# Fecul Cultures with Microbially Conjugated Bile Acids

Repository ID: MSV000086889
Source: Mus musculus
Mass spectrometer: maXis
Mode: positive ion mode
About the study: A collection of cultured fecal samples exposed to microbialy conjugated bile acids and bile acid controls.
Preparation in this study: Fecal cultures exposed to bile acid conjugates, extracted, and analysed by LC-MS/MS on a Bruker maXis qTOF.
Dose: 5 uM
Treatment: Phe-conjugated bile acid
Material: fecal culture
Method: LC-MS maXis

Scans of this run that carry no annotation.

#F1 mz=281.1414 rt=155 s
[91.051,0.171]; [110.071,0.238]; [115.088,0.070]; [116.068,0.426]; [119.045,0.113]; [128.980,0.061]; [136.074,1.000]; [142.085,0.071]; [147.044,0.139]; [156.076,0.259]; [213.085,0.086]; [231.107,0.082]; [235.081,0.074]; [264.098,0.068]

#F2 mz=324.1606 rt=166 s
[112.089,0.059]; [182.043,0.072]; [183.118,0.080]; [184.119,0.079]; [200.152,0.161]; [201.149,0.054]; [213.086,0.109]; [229.155,0.069]; [244.137,0.069]; [245.147,0.080]; [269.134,0.051]; [271.151,0.082]; [272.134,1.000]; [273.137,0.060]

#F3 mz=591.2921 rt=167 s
[110.067,0.108]; [185.088,0.145]; [187.102,0.048]; [223.153,0.102]; [235.088,0.123]; [251.149,0.175]; [284.123,0.039]; [314.138,0.048]; [332.143,1.000]; [333.148,0.072]; [380.203,0.039]; [503.768,0.040]; [518.255,0.049]; [591.293,0.236]

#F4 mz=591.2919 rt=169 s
[110.068,0.089]; [157.093,0.070]; [185.090,0.182]; [187.105,0.041]; [217.074,0.040]; [223.153,0.289]; [235.094,0.113]; [251.147,0.209]; [284.131,0.040]; [314.134,0.064]; [332.143,1.000]; [333.146,0.238]; [582.290,0.040]; [591.297,0.358]

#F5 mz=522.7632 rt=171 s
[86.093,0.069]; [129.102,0.114]; [130.048,0.074]; [148.058,0.186]; [157.093,0.094]; [185.090,0.280]; [235.089,0.341]; [240.135,0.104]; [242.146,0.372]; [314.140,0.104]; [332.144,1.000]; [333.150,0.220]; [373.170,0.118]; [472.245,0.227]

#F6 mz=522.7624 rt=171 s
[86.095,0.145]; [129.101,0.109]; [131.117,0.116]; [148.059,0.304]; [157.095,0.126]; [185.090,0.314]; [235.089,0.348]; [240.129,0.118]; [242.149,0.223]; [314.133,0.130]; [332.143,1.000]; [333.147,0.130]; [444.242,0.090]; [472.238,0.266]

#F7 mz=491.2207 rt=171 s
[127.085,0.632]; [129.100,0.320]; [171.072,0.177]; [175.086,0.561]; [182.042,0.327]; [199.069,0.192]; [203.081,0.449]; [215.133,0.140]; [229.113,0.116]; [229.151,1.000]; [230.156,0.171]; [245.073,0.165]; [277.083,0.147]; [422.203,0.281]

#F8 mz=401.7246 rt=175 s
[84.079,0.193]; [129.101,0.180]; [136.074,0.380]; [147.074,0.478]; [181.130,0.231]; [183.146,0.153]; [227.101,0.277]; [233.126,0.195]; [244.127,1.000]; [261.120,0.180]; [281.194,0.166]; [282.183,0.159]; [299.206,0.392]; [300.208,0.144]

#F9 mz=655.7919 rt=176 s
[127.084,0.047]; [129.100,0.084]; [148.056,0.068]; [175.088,0.270]; [183.149,0.049]; [203.079,0.165]; [204.085,0.059]; [229.153,1.000]; [230.156,0.164]; [256.086,0.081]; [332.120,0.075]; [376.185,0.046]; [447.155,0.054]; [655.786,0.069]

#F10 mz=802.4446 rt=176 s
[152.057,0.086]; [171.074,0.166]; [171.113,0.082]; [244.125,1.000]; [286.174,0.095]; [299.199,0.085]; [396.256,0.079]; [408.177,0.095]; [498.268,0.083]; [504.248,0.487]; [505.246,0.168]; [559.339,0.192]; [698.350,0.077]; [802.444,0.997]

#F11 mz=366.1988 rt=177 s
[102.053,0.488]; [129.100,0.346]; [132.100,0.440]; [195.108,0.185]; [199.066,0.167]; [213.122,0.159]; [222.118,0.301]; [240.133,1.000]; [243.132,0.215]; [309.156,0.157]; [321.189,0.337]; [337.142,0.176]; [339.200,0.349]; [357.217,0.190]

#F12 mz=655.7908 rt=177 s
[147.075,0.041]; [175.088,0.048]; [203.084,0.068]; [228.096,0.031]; [229.154,1.000]; [230.155,0.148]; [256.090,0.058]; [358.178,0.032]; [376.189,0.048]; [388.144,0.032]; [414.190,0.031]; [485.234,0.055]; [560.238,0.032]; [655.796,0.069]

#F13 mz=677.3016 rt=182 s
[102.052,0.290]; [182.082,0.280]; [244.127,1.000]; [261.124,0.253]; [293.112,0.228]; [413.203,0.137]; [431.219,0.195]; [502.285,0.152]; [504.244,0.508]; [505.247,0.286]; [530.277,0.164]; [659.319,0.125]; [674.352,0.217]; [675.323,0.183]

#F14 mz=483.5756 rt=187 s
[84.079,0.248]; [102.053,0.454]; [127.084,0.360]; [129.100,1.000]; [130.047,0.390]; [130.104,0.188]; [148.058,0.916]; [175.090,0.351]; [201.123,0.397]; [217.077,0.218]; [217.119,0.423]; [235.089,0.255]; [240.132,0.683]; [244.128,0.274]

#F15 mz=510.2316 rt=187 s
[102.051,0.133]; [129.100,0.375]; [148.057,0.136]; [197.126,0.103]; [199.067,0.093]; [199.143,0.073]; [201.119,0.096]; [213.121,1.000]; [240.132,0.279]; [241.130,0.098]; [244.163,0.106]; [274.099,0.104]; [339.201,0.129]; [444.249,0.073]

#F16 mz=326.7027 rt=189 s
[120.078,0.089]; [130.047,0.182]; [147.074,0.402]; [169.127,0.121]; [185.163,0.403]; [186.163,0.098]; [197.124,0.151]; [211.141,0.176]; [213.159,0.096]; [215.133,0.070]; [227.101,0.138]; [241.152,0.072]; [244.126,1.000]; [245.135,0.069]

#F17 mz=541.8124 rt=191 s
[129.098,0.040]; [147.071,0.075]; [204.046,0.033]; [216.131,0.043]; [228.103,0.035]; [229.104,0.035]; [244.127,1.000]; [245.126,0.089]; [263.134,0.075]; [279.088,0.231]; [280.094,0.063]; [313.158,0.029]; [440.244,0.029]; [530.283,0.040]

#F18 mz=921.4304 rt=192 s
[137.078,0.085]; [242.146,0.143]; [331.157,1.000]; [332.161,0.135]; [333.160,0.105]; [358.178,0.090]; [411.183,0.222]; [428.215,0.099]; [494.222,0.132]; [563.281,0.160]; [573.275,0.115]; [591.274,0.605]; [592.278,0.119]; [921.425,0.755]

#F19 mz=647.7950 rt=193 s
[173.131,0.043]; [197.135,0.042]; [203.084,0.038]; [217.115,0.064]; [229.154,1.000]; [230.155,0.082]; [231.147,0.043]; [244.131,0.296]; [256.086,0.058]; [274.104,0.054]; [387.224,0.041]; [426.200,0.038]; [440.244,0.109]; [472.237,0.052]

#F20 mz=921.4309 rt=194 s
[161.088,0.244]; [226.117,0.211]; [231.091,0.218]; [244.131,0.244]; [279.082,0.231]; [331.159,1.000]; [340.155,0.269]; [411.187,0.365]; [442.208,0.211]; [494.211,0.234]; [527.245,0.239]; [591.283,0.406]; [592.261,0.406]; [921.436,0.962]

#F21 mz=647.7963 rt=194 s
[102.055,0.053]; [145.059,0.022]; [147.076,0.035]; [229.153,1.000]; [230.157,0.134]; [231.161,0.031]; [244.092,0.020]; [244.128,0.120]; [248.120,0.021]; [256.096,0.044]; [310.213,0.043]; [360.192,0.030]; [440.246,0.075]; [606.304,0.020]

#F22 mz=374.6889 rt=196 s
[104.050,0.134]; [129.100,0.271]; [136.070,0.113]; [139.085,0.130]; [147.112,0.293]; [156.077,0.142]; [167.079,0.847]; [185.089,0.388]; [196.142,0.109]; [197.132,0.182]; [217.132,0.409]; [233.096,0.186]; [244.165,1.000]; [300.130,0.123]

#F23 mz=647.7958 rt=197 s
[102.053,0.018]; [213.155,0.019]; [229.153,1.000]; [230.155,0.131]; [233.127,0.020]; [244.128,0.225]; [256.091,0.043]; [261.118,0.020]; [310.210,0.024]; [360.195,0.027]; [387.221,0.020]; [409.275,0.030]; [440.246,0.072]; [647.790,0.022]

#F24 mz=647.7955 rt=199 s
[143.114,0.029]; [145.058,0.045]; [197.126,0.045]; [229.154,1.000]; [230.160,0.106]; [233.122,0.028]; [244.128,0.432]; [256.089,0.063]; [261.120,0.031]; [310.215,0.046]; [360.195,0.029]; [387.226,0.041]; [409.273,0.056]; [440.250,0.128]

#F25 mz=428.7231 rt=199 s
[116.069,0.243]; [120.079,0.171]; [129.102,0.115]; [136.074,0.472]; [148.059,0.269]; [155.079,0.208]; [169.094,0.146]; [186.123,0.630]; [214.118,0.103]; [215.137,0.137]; [283.140,0.230]; [284.122,1.000]; [369.211,0.243]; [397.207,0.397]

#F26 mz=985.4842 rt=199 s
[324.148,0.147]; [438.241,0.089]; [522.212,0.081]; [540.229,0.106]; [635.309,0.113]; [636.292,0.092]; [653.308,0.264]; [653.352,0.086]; [654.307,0.084]; [769.405,0.594]; [770.407,0.288]; [851.386,0.115]; [950.469,0.097]; [985.483,1.000]

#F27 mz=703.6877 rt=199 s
[86.094,0.183]; [102.053,0.236]; [147.073,0.095]; [189.082,0.149]; [203.136,1.000]; [204.142,0.248]; [215.133,0.096]; [243.129,0.081]; [244.129,0.086]; [258.101,0.138]; [356.127,0.082]; [437.207,0.084]; [508.249,0.079]; [636.632,0.093]

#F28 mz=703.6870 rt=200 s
[86.097,0.135]; [101.071,0.108]; [102.054,0.279]; [129.104,0.108]; [189.082,0.095]; [197.126,0.082]; [203.104,0.090]; [203.137,1.000]; [204.144,0.112]; [243.111,0.145]; [258.109,0.095]; [327.128,0.082]; [342.182,0.084]; [636.319,0.079]

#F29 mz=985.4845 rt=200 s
[324.164,0.143]; [325.157,0.094]; [437.246,0.112]; [446.260,0.097]; [501.259,0.086]; [541.252,0.088]; [635.306,0.101]; [653.319,0.216]; [751.408,0.088]; [767.339,0.129]; [769.420,0.271]; [770.397,0.156]; [771.406,0.092]; [985.492,1.000]

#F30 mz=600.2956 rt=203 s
[129.066,0.132]; [132.076,0.216]; [186.083,0.131]; [217.119,0.177]; [243.107,0.844]; [244.089,0.365]; [244.127,1.000]; [245.132,0.248]; [283.145,0.139]; [357.179,0.122]; [390.176,0.245]; [391.195,0.227]; [471.213,0.176]; [519.291,0.163]
